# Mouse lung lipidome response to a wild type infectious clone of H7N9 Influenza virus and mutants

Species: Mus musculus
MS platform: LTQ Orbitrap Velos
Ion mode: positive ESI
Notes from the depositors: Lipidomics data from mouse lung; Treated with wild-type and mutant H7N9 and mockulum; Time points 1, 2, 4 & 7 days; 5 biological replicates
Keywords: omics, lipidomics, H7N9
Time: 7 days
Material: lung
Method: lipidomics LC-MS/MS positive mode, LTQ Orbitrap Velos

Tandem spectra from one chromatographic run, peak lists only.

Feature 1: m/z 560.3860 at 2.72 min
  [403.1564, 32]
  [435.4212, 14]
  [465.2504, 15]
  [479.3739, 34]
  [487.3904, 22]
  [497.3386, 75]
  [503.5504, 9]
  [515.2047, 100]
  [542.3290, 31]
  [543.3447, 27]

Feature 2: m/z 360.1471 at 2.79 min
  [203.0773, 100]
  [297.1795, 10]
  [315.1750, 20]
  [342.3030, 3]
  [343.2153, 4]

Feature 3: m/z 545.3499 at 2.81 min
  [420.4556, 42]
  [464.3209, 37]
  [472.3427, 17]
  [482.4019, 89]
  [489.0663, 24]
  [499.1738, 17]
  [500.3568, 100]
  [503.3600, 28]
  [527.2353, 81]
  [528.2003, 45]

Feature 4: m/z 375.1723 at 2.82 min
  [263.0468, 50]
  [319.1095, 100]
  [375.1722, 51]

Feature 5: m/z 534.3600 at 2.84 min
  [375.1728, 17]
  [376.1756, 78]
  [377.1783, 98]
  [431.2344, 3]
  [432.2378, 43]
  [433.2406, 100]
  [471.2625, 4]
  [488.2995, 6]
  [489.3034, 48]
  [534.3602, 8]

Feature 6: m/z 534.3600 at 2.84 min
  [432.2528, 11]
  [433.2181, 20]
  [488.3335, 34]
  [489.2928, 100]

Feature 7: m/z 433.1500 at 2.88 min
  [215.0711, 10]
  [223.0177, 8]
  [244.9319, 11]
  [279.0896, 27]
  [320.9484, 31]
  [335.1767, 17]
  [376.1721, 9]
  [377.0904, 100]
  [377.9485, 4]
  [415.2166, 4]

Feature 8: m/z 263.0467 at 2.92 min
  [151.1575, 6]
  [189.1354, 6]
  [199.0031, 6]
  [203.0772, 11]
  [205.1200, 6]
  [217.1347, 6]
  [221.1104, 7]
  [230.9772, 9]
  [245.0548, 100]
  [246.0154, 8]

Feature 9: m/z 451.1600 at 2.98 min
  [117.0101, 13]
  [165.0312, 24]
  [175.0154, 18]
  [199.0364, 12]
  [331.1306, 100]
  [377.0915, 34]
  [387.1932, 14]
  [393.1191, 17]
  [395.1017, 23]
  [433.1535, 17]

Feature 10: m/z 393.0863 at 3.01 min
  [154.9511, 14]
  [239.1378, 4]
  [280.2719, 3]
  [330.1910, 3]
  [336.9867, 100]
  [337.9098, 4]
  [347.2821, 5]
  [348.3217, 6]
  [357.2903, 5]
  [375.2222, 32]

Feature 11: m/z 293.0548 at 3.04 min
  [196.9978, 38]
  [215.0057, 95]
  [242.9646, 13]
  [260.9983, 100]
  [275.0011, 58]

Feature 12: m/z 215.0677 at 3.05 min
  [83.0678, 16]
  [97.0079, 10]
  [101.0364, 20]
  [118.9884, 100]
  [164.9720, 13]
  [183.0555, 4]
  [185.0880, 3]
  [197.0495, 7]

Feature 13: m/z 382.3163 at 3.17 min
  [103.0274, 100]
  [175.0320, 59]
  [293.0847, 4]
  [337.1971, 19]
  [338.1436, 4]
  [346.2490, 3]
  [364.2649, 24]
  [365.2364, 10]

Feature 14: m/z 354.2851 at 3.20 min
  [103.0540, 100]
  [175.0692, 69]
  [337.2644, 32]

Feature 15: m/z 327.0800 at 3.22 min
  [89.0118, 8]
  [133.0273, 24]
  [174.9085, 10]
  [177.0621, 12]
  [221.0794, 7]
  [239.0932, 7]
  [250.9257, 100]
  [283.1396, 5]
  [309.1470, 11]

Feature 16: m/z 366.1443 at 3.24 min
  [101.0594, 14]
  [106.0863, 16]
  [138.0322, 16]
  [152.0469, 81]
  [195.0415, 78]
  [206.0571, 27]
  [215.0678, 27]
  [224.0686, 18]
  [321.0498, 100]
  [330.2063, 16]

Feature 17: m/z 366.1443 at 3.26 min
  [215.1036, 6]
  [256.0312, 8]
  [293.0300, 100]
  [303.2302, 6]
  [321.1728, 80]
  [330.2393, 5]
  [334.0929, 40]
  [347.2192, 12]
  [348.1682, 30]
  [349.1838, 19]

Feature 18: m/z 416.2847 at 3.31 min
  [124.0847, 5]
  [268.9586, 62]
  [284.9721, 8]
  [334.0069, 8]
  [335.0342, 19]
  [351.0266, 4]
  [371.1736, 100]
  [372.0461, 4]
  [373.0788, 7]
  [399.2801, 6]

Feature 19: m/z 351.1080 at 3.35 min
  [95.0244, 9]
  [104.9923, 100]
  [120.9661, 73]
  [121.1640, 9]
  [144.9273, 12]
  [160.9007, 11]
  [180.8935, 16]
  [186.9948, 19]
  [196.8683, 26]
  [212.8410, 15]

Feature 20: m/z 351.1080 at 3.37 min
  [202.9377, 33]
  [253.0015, 9]
  [268.9316, 100]
  [269.7947, 4]
  [285.0103, 13]
  [293.0443, 8]
  [306.9950, 6]
  [319.0797, 18]
  [320.9061, 6]
  [333.2186, 25]

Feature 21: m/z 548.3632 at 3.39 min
  [384.8854, 37]
  [400.9376, 25]
  [449.7407, 26]
  [450.9230, 52]
  [465.8622, 20]
  [466.9351, 100]
  [503.4044, 79]
  [516.5646, 23]
  [530.6302, 23]
  [531.2987, 34]

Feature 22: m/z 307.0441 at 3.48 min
  [149.0226, 9]
  [167.0020, 6]
  [175.0437, 15]
  [247.0802, 37]
  [251.2006, 13]
  [261.1231, 6]
  [265.8842, 11]
  [274.9977, 8]
  [289.1356, 29]
  [289.9368, 100]

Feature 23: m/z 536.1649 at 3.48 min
  [149.0448, 58]
  [167.0553, 12]
  [221.0838, 13]
  [223.0633, 9]
  [281.0511, 81]
  [299.0617, 100]
  [341.0176, 11]
  [344.9760, 23]
  [359.0280, 15]
  [415.0366, 46]

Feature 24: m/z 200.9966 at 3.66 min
  [100.9569, 19]
  [118.9675, 33]
  [133.9909, 15]
  [136.9541, 14]
  [142.0036, 37]
  [157.0271, 39]
  [159.0064, 26]
  [159.9701, 100]
  [160.0138, 20]
  [177.9806, 28]

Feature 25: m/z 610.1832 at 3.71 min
  [149.0447, 17]
  [221.0838, 27]
  [239.0946, 13]
  [281.0508, 14]
  [285.0093, 29]
  [299.0613, 19]
  [355.0694, 100]
  [400.9839, 11]
  [415.0360, 8]
  [418.9947, 6]

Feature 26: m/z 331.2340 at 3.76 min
  [185.0976, 100]
  [187.1741, 10]
  [199.0772, 20]
  [253.0298, 7]
  [255.1201, 4]
  [256.2572, 13]
  [274.1391, 9]
  [288.1904, 5]
  [313.0476, 3]

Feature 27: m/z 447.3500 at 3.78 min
  [141.1066, 53]
  [148.9896, 5]
  [289.1189, 85]
  [307.1407, 20]
  [343.0588, 5]
  [402.2808, 6]
  [429.3698, 3]
  [430.3192, 21]
  [431.0630, 100]
  [431.8201, 6]

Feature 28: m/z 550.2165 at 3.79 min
  [149.0447, 48]
  [167.0555, 10]
  [221.0840, 100]
  [225.0426, 62]
  [239.0947, 47]
  [281.0508, 20]
  [295.1026, 23]
  [299.0614, 29]
  [355.0681, 10]
  [369.1205, 11]

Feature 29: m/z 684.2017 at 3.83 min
  [149.0448, 28]
  [221.0842, 38]
  [225.0426, 27]
  [239.0952, 18]
  [285.0099, 21]
  [299.0620, 17]
  [341.0176, 72]
  [355.0695, 61]
  [359.0286, 100]
  [429.0874, 36]

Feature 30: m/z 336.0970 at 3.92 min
  [195.0410, 13]
  [204.1237, 12]
  [213.0518, 96]
  [259.0128, 100]
  [291.0388, 77]

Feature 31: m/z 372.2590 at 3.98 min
  [129.0848, 9]
  [242.1985, 6]
  [259.2050, 10]
  [260.0818, 21]
  [309.1666, 15]
  [327.1329, 100]
  [327.9980, 4]
  [354.2363, 15]
  [355.2243, 16]
  [356.0915, 19]

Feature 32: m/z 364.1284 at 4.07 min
  [101.0609, 20]
  [123.1073, 19]
  [169.1923, 22]
  [247.1464, 48]
  [248.2154, 45]
  [251.2202, 20]
  [291.1525, 20]
  [301.2302, 88]
  [319.2721, 70]
  [346.2838, 100]

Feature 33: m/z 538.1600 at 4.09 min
  [149.0447, 100]
  [151.0415, 24]
  [281.0510, 64]
  [282.0518, 29]
  [283.0482, 78]
  [299.0616, 74]
  [300.0620, 38]
  [301.0588, 99]
  [346.9735, 32]
  [417.0349, 77]

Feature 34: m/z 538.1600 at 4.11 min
  [280.9743, 7]
  [282.0450, 5]
  [282.9789, 12]
  [505.0231, 41]
  [520.4442, 7]
  [521.1096, 100]

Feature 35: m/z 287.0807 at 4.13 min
  [177.0013, 100]
  [177.7856, 5]
  [184.2191, 26]
  [199.1171, 5]
  [227.1622, 5]
  [242.1249, 8]
  [251.1978, 4]
  [255.0587, 20]
  [269.2098, 34]
  [270.1774, 15]

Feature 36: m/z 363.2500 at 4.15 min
  [99.1295, 46]
  [149.0233, 26]
  [167.0571, 5]
  [247.0972, 100]
  [265.2566, 24]
  [318.1726, 10]
  [327.2520, 8]
  [331.1326, 6]
  [345.2536, 24]
  [346.2422, 10]

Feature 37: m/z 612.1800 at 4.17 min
  [149.0447, 22]
  [221.0837, 36]
  [239.0949, 19]
  [285.0089, 23]
  [299.0614, 19]
  [301.0589, 16]
  [355.0695, 68]
  [356.0698, 39]
  [357.0672, 100]
  [402.9822, 16]

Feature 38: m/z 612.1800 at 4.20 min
  [282.9676, 5]
  [355.0536, 55]
  [356.0726, 39]
  [357.0308, 100]
  [371.1140, 5]
  [373.1066, 5]
  [549.4807, 4]
  [579.0861, 11]
  [594.3297, 5]
  [595.1568, 8]

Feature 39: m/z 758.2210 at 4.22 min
  [149.0447, 63]
  [221.0840, 38]
  [225.0431, 32]
  [281.0514, 68]
  [299.0616, 100]
  [341.0177, 41]
  [344.9764, 22]
  [355.0698, 52]
  [359.0284, 67]
  [415.0371, 49]

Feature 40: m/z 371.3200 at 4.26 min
  [128.9503, 24]
  [146.9923, 28]
  [241.1701, 32]
  [259.0988, 100]
  [283.0320, 7]
  [326.1504, 8]
  [328.2318, 7]
  [329.0774, 14]
  [353.2481, 10]
  [355.0628, 28]

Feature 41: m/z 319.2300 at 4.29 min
  [116.0705, 14]
  [187.1437, 100]
  [319.2338, 34]

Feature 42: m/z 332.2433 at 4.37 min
  [85.0351, 40]
  [145.0613, 53]
  [146.0211, 29]
  [255.1180, 42]
  [273.1316, 39]
  [274.2478, 84]
  [288.2288, 39]
  [291.3261, 29]
  [297.2469, 38]
  [315.2659, 100]

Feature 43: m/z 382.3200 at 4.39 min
  [103.0652, 78]
  [175.1210, 46]
  [309.0807, 9]
  [319.2268, 18]
  [337.1473, 100]
  [338.2329, 11]
  [346.2392, 14]
  [350.6956, 16]
  [364.2818, 56]
  [365.3632, 15]

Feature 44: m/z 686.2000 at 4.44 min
  [340.9702, 6]
  [343.0434, 11]
  [355.0994, 17]
  [356.1450, 6]
  [357.0887, 22]
  [371.1042, 7]
  [429.1312, 55]
  [430.0930, 30]
  [431.1292, 100]
  [623.3655, 8]

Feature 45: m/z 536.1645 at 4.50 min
  [149.0448, 57]
  [167.0552, 11]
  [221.0840, 13]
  [223.0633, 10]
  [281.0511, 81]
  [299.0617, 100]
  [341.0177, 9]
  [344.9762, 24]
  [359.0283, 17]
  [415.0364, 47]

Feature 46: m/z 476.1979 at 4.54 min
  [221.0364, 6]
  [295.0611, 9]
  [369.1602, 30]
  [395.2537, 5]
  [413.2946, 13]
  [431.2782, 8]
  [443.1256, 7]
  [458.3648, 19]
  [459.1549, 100]

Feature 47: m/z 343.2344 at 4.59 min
  [118.9718, 7]
  [199.1140, 17]
  [201.1287, 100]
  [231.1911, 18]
  [240.2184, 16]
  [243.1100, 9]
  [298.2148, 18]
  [311.2675, 3]
  [325.2243, 19]
  [326.2635, 4]

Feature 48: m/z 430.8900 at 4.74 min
  [208.9805, 13]
  [318.9098, 60]
  [320.8599, 100]
  [342.0436, 29]
  [343.0377, 41]
  [349.2256, 11]
  [367.2106, 28]
  [385.3381, 17]
  [386.1703, 9]
  [413.3052, 18]

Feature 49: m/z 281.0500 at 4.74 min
  [109.1016, 3]
  [131.8496, 1]
  [137.0814, 2]
  [174.0932, 1]
  [179.0927, 7]
  [181.2323, 1]
  [221.1395, 31]
  [263.1864, 2]
  [265.0192, 2]
  [281.0512, 100]

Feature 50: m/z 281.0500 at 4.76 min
  [123.1556, 11]
  [207.0317, 10]
  [211.1652, 9]
  [221.2763, 13]
  [225.2217, 9]
  [235.2297, 10]
  [239.2361, 9]
  [245.2386, 21]
  [263.1508, 100]
  [263.9554, 8]

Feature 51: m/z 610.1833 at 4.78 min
  [149.0448, 16]
  [221.0840, 28]
  [239.0947, 13]
  [281.0510, 15]
  [285.0094, 29]
  [299.0617, 18]
  [355.0696, 100]
  [400.9840, 12]
  [415.0374, 8]
  [425.3254, 5]

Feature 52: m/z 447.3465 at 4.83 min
  [85.0441, 15]
  [99.1265, 13]
  [141.0072, 71]
  [149.0109, 8]
  [289.0483, 100]
  [307.1378, 34]
  [387.2142, 7]
  [402.1622, 15]
  [429.4011, 12]
  [431.1879, 60]

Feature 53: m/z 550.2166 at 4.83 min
  [149.0447, 45]
  [167.0549, 10]
  [221.0839, 100]
  [225.0425, 51]
  [239.0945, 51]
  [281.0510, 21]
  [295.1024, 20]
  [299.0614, 23]
  [355.0706, 7]
  [369.1201, 12]

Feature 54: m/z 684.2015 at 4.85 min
  [149.0446, 31]
  [221.0840, 42]
  [225.0426, 28]
  [239.0948, 16]
  [285.0093, 24]
  [299.0613, 14]
  [341.0175, 64]
  [355.0695, 56]
  [359.0282, 100]
  [429.0877, 32]

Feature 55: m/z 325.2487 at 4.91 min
  [171.0962, 11]
  [229.0526, 16]
  [247.0438, 21]
  [259.2297, 14]
  [267.1631, 11]
  [279.1863, 11]
  [283.0601, 9]
  [290.2752, 46]
  [307.2110, 100]
  [308.2750, 50]

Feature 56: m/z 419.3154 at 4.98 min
  [85.1104, 13]
  [127.0806, 61]
  [148.9719, 10]
  [275.0349, 100]
  [293.1931, 43]
  [356.3114, 12]
  [359.2198, 6]
  [374.2068, 12]
  [401.2615, 19]
  [402.3033, 7]

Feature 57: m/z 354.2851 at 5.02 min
  [103.0414, 100]
  [175.0592, 78]
  [266.9971, 10]
  [309.2645, 32]
  [312.8737, 10]
  [313.9822, 3]
  [319.2982, 3]
  [336.3214, 16]
  [337.2141, 35]

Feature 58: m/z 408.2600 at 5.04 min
  [277.3167, 7]
  [309.2159, 8]
  [311.3572, 13]
  [345.1927, 34]
  [346.2230, 7]
  [352.2194, 7]
  [363.2260, 100]
  [373.1967, 10]
  [390.2504, 52]
  [391.2077, 34]

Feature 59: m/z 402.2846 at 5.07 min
  [241.1989, 21]
  [321.2854, 19]
  [325.1913, 20]
  [339.1563, 70]
  [343.3089, 13]
  [356.2945, 17]
  [357.2684, 100]
  [366.1833, 14]
  [384.4148, 31]
  [385.3395, 23]

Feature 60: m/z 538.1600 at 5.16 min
  [149.0448, 92]
  [151.0412, 21]
  [281.0510, 62]
  [282.0515, 30]
  [283.0478, 81]
  [299.0613, 94]
  [300.0617, 44]
  [301.0587, 100]
  [346.9741, 29]
  [417.0340, 88]
